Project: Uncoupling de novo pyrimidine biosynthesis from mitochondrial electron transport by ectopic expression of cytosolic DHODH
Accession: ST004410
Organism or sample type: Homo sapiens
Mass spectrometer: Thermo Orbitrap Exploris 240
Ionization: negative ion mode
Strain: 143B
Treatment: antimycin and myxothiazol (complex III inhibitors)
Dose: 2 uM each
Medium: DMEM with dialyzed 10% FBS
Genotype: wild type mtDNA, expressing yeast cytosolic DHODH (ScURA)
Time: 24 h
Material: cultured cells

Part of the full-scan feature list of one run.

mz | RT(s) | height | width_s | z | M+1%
61.004 | 155 | 1.8e5 | 19 | - | -
157.087 | 155 | 1.7e5 | 9 | - | -
96.009 | 155 | 1.1e5 | 8 | - | -
102.056 | 156 | 1.7e5 | 6 | - | -
185.118 | 156 | 1.7e5 | 27 | - | -
178.903 | 156 | 1.4e5 | 26 | - | -
192.034 | 157 | 6.1e5 | 9 | - | -
204.067 | 157 | 1.9e5 | 7 | - | -
60.009 | 158 | 2.5e5 | 27 | - | -
146.025 | 159 | 1.0e5 | 7 | - | -
61.000 | 160 | 4.0e5 | 6 | - | -
60.968 | 160 | 1.8e5 | 8 | - | -
166.994 | 162 | 1.7e5 | 11 | - | -
236.060 | 163 | 2.9e5 | 10 | - | -
451.172 | 163 | 2.6e5 | 14 | - | -
218.094 | 164 | 2.1e5 | 8 | - | -
252.088 | 164 | 1.9e5 | 16 | - | -
303.081 | 165 | 3.8e5 | 19 | - | -
178.903 | 165 | 1.0e5 | 7 | - | -
429.191 | 166 | 6.5e5 | 13 | - | -
311.169 | 166 | 1.2e5 | 7 | - | -
86.025 | 166 | 1.5e5 | 9 | - | -
269.249 | 166 | 1.5e5 | 8 | - | -
240.085 | 167 | 1.4e6 | 20 | - | -
218.110 | 167 | 4.0e5 | 10 | - | -
481.177 | 167 | 3.4e5 | 18 | - | -
219.101 | 167 | 2.2e5 | 15 | - | -
60.991 | 169 | 1.2e6 | 4 | - | -
88.040 | 169 | 5.6e5 | 11 | - | -
303.110 | 169 | 2.6e5 | 21 | - | -
117.019 | 169 | 2.3e5 | 67 | - | -
60.999 | 170 | 5.5e5 | 5 | - | -
700.288 | 170 | 3.4e5 | 11 | - | -
544.202 | 170 | 3.0e5 | 10 | - | -
71.014 | 170 | 2.0e5 | 13 | - | -
445.199 | 170 | 1.5e5 | 8 | - | -
522.220 | 171 | 5.7e5 | 10 | - | -
439.219 | 171 | 3.8e5 | 12 | - | -
316.080 | 171 | 3.2e5 | 15 | - | -
219.103 | 171 | 1.6e5 | 7 | - | -
281.099 | 172 | 1.1e6 | 21 | 1 | 12
241.089 | 172 | 2.5e5 | 7 | - | -
325.092 | 172 | 1.7e5 | 7 | - | -
101.061 | 173 | 1.6e6 | 101 | - | -
130.051 | 173 | 3.2e5 | 11 | - | -
259.120 | 174 | 1.3e6 | 14 | - | -
253.217 | 174 | 2.2e5 | 19 | - | -
88.040 | 175 | 6.3e5 | 4 | - | -
262.067 | 175 | 4.3e5 | 25 | - | -
257.240 | 175 | 2.2e5 | 8 | - | -
237.134 | 175 | 1.3e5 | 12 | - | -
84.009 | 177 | 2.5e5 | 120 | - | -
297.243 | 177 | 2.1e5 | 26 | - | -
102.056 | 177 | 1.5e5 | 8 | - | -
592.194 | 178 | 1.5e5 | 8 | - | -
60.987 | 179 | 5.3e5 | 10 | - | -
260.123 | 179 | 1.9e5 | 19 | - | -
166.994 | 179 | 1.6e5 | 9 | - | -
115.004 | 179 | 1.3e5 | 7 | - | -
60.999 | 180 | 5.1e5 | 9 | - | -
226.864 | 181 | 3.4e5 | 7 | - | -
163.062 | 181 | 3.6e5 | 113 | - | -
190.072 | 182 | 5.2e5 | 13 | - | -
85.030 | 182 | 1.6e5 | 10 | - | -
167.058 | 183 | 2.0e5 | 13 | - | -
229.130 | 183 | 1.7e5 | 17 | - | -
115.076 | 183 | 1.3e5 | 7 | - | -
169.098 | 184 | 2.2e5 | 21 | - | -
215.129 | 184 | 1.3e5 | 15 | - | -
253.217 | 185 | 1.4e5 | 19 | - | -
281.160 | 185 | 1.1e5 | 6 | - | -
60.974 | 185 | 1.0e5 | 7 | - | -
61.000 | 186 | 6.7e5 | 8 | - | -
61.001 | 186 | 1.9e5 | 13 | - | -
165.041 | 187 | 1.8e5 | 11 | - | -
281.248 | 187 | 1.7e5 | 15 | - | -
143.108 | 187 | 1.2e5 | 22 | - | -
373.083 | 188 | 3.8e5 | 14 | 1 | 36
60.009 | 188 | 2.6e5 | 23 | - | -
562.190 | 188 | 1.4e5 | 7 | - | -
229.135 | 189 | 3.0e5 | 20 | - | -
309.108 | 189 | 1.8e5 | 22 | - | -
307.106 | 189 | 1.3e5 | 8 | - | -
228.127 | 190 | 1.2e6 | 17 | - | -
216.088 | 190 | 2.5e5 | 21 | - | -
206.047 | 190 | 2.2e5 | 33 | - | -
351.101 | 191 | 2.0e5 | 17 | - | -
199.000 | 191 | 2.0e5 | 22 | - | -
160.062 | 192 | 2.8e5 | 17 | - | -
115.004 | 192 | 1.9e5 | 10 | - | -
131.071 | 192 | 1.3e5 | 16 | - | -
186.046 | 194 | 2.6e5 | 11 | - | -
182.054 | 195 | 2.2e5 | 13 | - | -
103.999 | 195 | 1.2e5 | 18 | - | -
190.037 | 195 | 2.5e5 | 15 | - | -
181.051 | 197 | 1.5e6 | 14 | - | -
165.041 | 197 | 1.4e5 | 6 | - | -
190.010 | 198 | 3.1e5 | 27 | - | -
281.249 | 198 | 2.0e5 | 15 | - | -
98.967 | 198 | 1.5e5 | 22 | - | -
325.185 | 198 | 1.4e5 | 7 | - | -
187.042 | 200 | 1.2e6 | 10 | - | -
128.997 | 200 | 1.9e5 | 5 | - | -
60.987 | 202 | 5.8e5 | 7 | - | -
100.986 | 203 | 1.7e5 | 6 | - | -
167.058 | 203 | 1.6e5 | 7 | - | -
89.026 | 206 | 6.7e5 | 10 | - | -
317.079 | 206 | 2.5e5 | 25 | - | -
98.967 | 206 | 1.5e5 | 15 | - | -
226.862 | 207 | 5.2e5 | 40 | - | -
302.001 | 207 | 2.2e5 | 5 | - | -
129.039 | 208 | 6.9e5 | 8 | - | -
101.024 | 208 | 2.9e5 | 27 | - | -
129.056 | 208 | 2.4e5 | 34 | - | -
185.155 | 208 | 1.5e5 | 10 | - | -
116.929 | 208 | 1.7e5 | 7 | - | -
71.014 | 209 | 2.6e5 | 41 | - | -
169.098 | 209 | 2.1e5 | 16 | - | -
391.124 | 209 | 1.5e5 | 9 | - | -
315.096 | 210 | 9.5e5 | 10 | - | -
351.132 | 210 | 5.2e5 | 9 | - | -
199.038 | 210 | 2.3e5 | 7 | - | -
143.108 | 210 | 1.8e5 | 14 | - | -
121.030 | 210 | 1.6e5 | 17 | - | -
238.128 | 211 | 2.8e5 | 12 | - | -
115.076 | 211 | 1.2e5 | 6 | - | -
84.009 | 212 | 2.5e5 | 22 | - | -
249.049 | 212 | 2.2e5 | 9 | - | -
102.056 | 212 | 1.4e5 | 4 | - | -
147.045 | 213 | 1.3e6 | 12 | - | -
204.064 | 213 | 4.2e5 | 12 | - | -
235.072 | 213 | 3.3e5 | 11 | - | -
337.078 | 213 | 2.6e5 | 10 | - | -
247.994 | 213 | 1.6e5 | 14 | - | -
466.120 | 214 | 2.2e5 | 5 | - | -
355.187 | 216 | 1.8e5 | 9 | - | -
100.986 | 217 | 1.3e5 | 11 | - | -
199.000 | 217 | 1.1e5 | 7 | - | -
117.019 | 218 | 2.4e5 | 20 | - | -
128.997 | 218 | 2.1e5 | 13 | - | -
135.066 | 219 | 3.3e5 | 16 | - | -
273.076 | 221 | 3.9e5 | 14 | - | -
91.040 | 222 | 4.2e5 | 12 | - | -
297.244 | 222 | 1.7e5 | 10 | - | -
311.169 | 222 | 1.5e5 | 14 | - | -
229.083 | 222 | 1.2e5 | 7 | - | -
157.087 | 222 | 2.0e5 | 10 | - | -
575.125 | 222 | 1.3e5 | 7 | - | -
185.112 | 223 | 1.3e5 | 9 | - | -
146.966 | 224 | 1.6e6 | 6 | - | -
364.037 | 225 | 4.1e5 | 14 | - | -
213.013 | 226 | 1.2e6 | 29 | - | -
60.986 | 226 | 7.7e5 | 11 | - | -
515.062 | 226 | 2.1e5 | 14 | - | -
253.217 | 227 | 1.9e5 | 30 | - | -
102.056 | 227 | 1.4e5 | 7 | - | -
143.108 | 228 | 2.0e5 | 6 | - | -
205.160 | 230 | 1.8e5 | 24 | - | -
280.079 | 230 | 1.5e5 | 14 | - | -
143.071 | 230 | 1.3e5 | 13 | - | -
128.997 | 231 | 1.6e5 | 16 | - | -
241.217 | 231 | 1.3e5 | 17 | - | -
227.960 | 234 | 1.1e6 | 6 | - | -
165.075 | 235 | 1.7e5 | 7 | - | -
490.147 | 235 | 4.4e5 | 34 | - | -
60.986 | 237 | 5.5e5 | 10 | - | -
295.034 | 237 | 3.5e5 | 22 | - | -
399.018 | 237 | 2.1e5 | 20 | - | -
430.084 | 238 | 1.2e6 | 29 | 1 | 30
281.248 | 238 | 2.0e5 | 7 | - | -
170.997 | 238 | 1.3e5 | 4 | - | -
255.237 | 239 | 1.7e5 | 17 | - | -
115.076 | 239 | 1.4e5 | 21 | - | -
61.000 | 240 | 6.6e5 | 7 | - | -
155.010 | 240 | 3.9e5 | 7 | - | -
368.107 | 240 | 3.1e5 | 24 | - | -
157.087 | 240 | 1.7e5 | 8 | - | -
60.969 | 241 | 1.2e5 | 7 | - | -
116.929 | 242 | 2.7e5 | 9 | - | -
226.864 | 243 | 4.6e5 | 19 | - | -
128.032 | 243 | 4.0e5 | 16 | - | -
155.010 | 244 | 8.6e5 | 17 | - | -
280.063 | 244 | 5.6e5 | 31 | - | -
60.986 | 244 | 5.3e5 | 10 | - | -
128.038 | 244 | 4.9e5 | 20 | - | -
297.243 | 244 | 1.7e5 | 13 | - | -
339.122 | 245 | 1.1e6 | 36 | - | -
258.081 | 245 | 1.9e5 | 17 | - | -
165.041 | 245 | 1.8e5 | 29 | - | -
89.043 | 245 | 1.8e5 | 33 | - | -
641.172 | 246 | 3.2e5 | 20 | - | -
238.128 | 247 | 1.9e5 | 40 | - | -
257.078 | 248 | 1.3e6 | 18 | - | -
129.032 | 248 | 2.5e5 | 25 | - | -
111.020 | 248 | 2.9e5 | 21 | - | -
340.126 | 249 | 2.2e5 | 17 | - | -
128.038 | 250 | 5.6e5 | 15 | - | -
128.039 | 250 | 3.1e5 | 9 | - | -
581.109 | 251 | 4.6e5 | 27 | - | -
170.997 | 251 | 1.9e5 | 21 | - | -
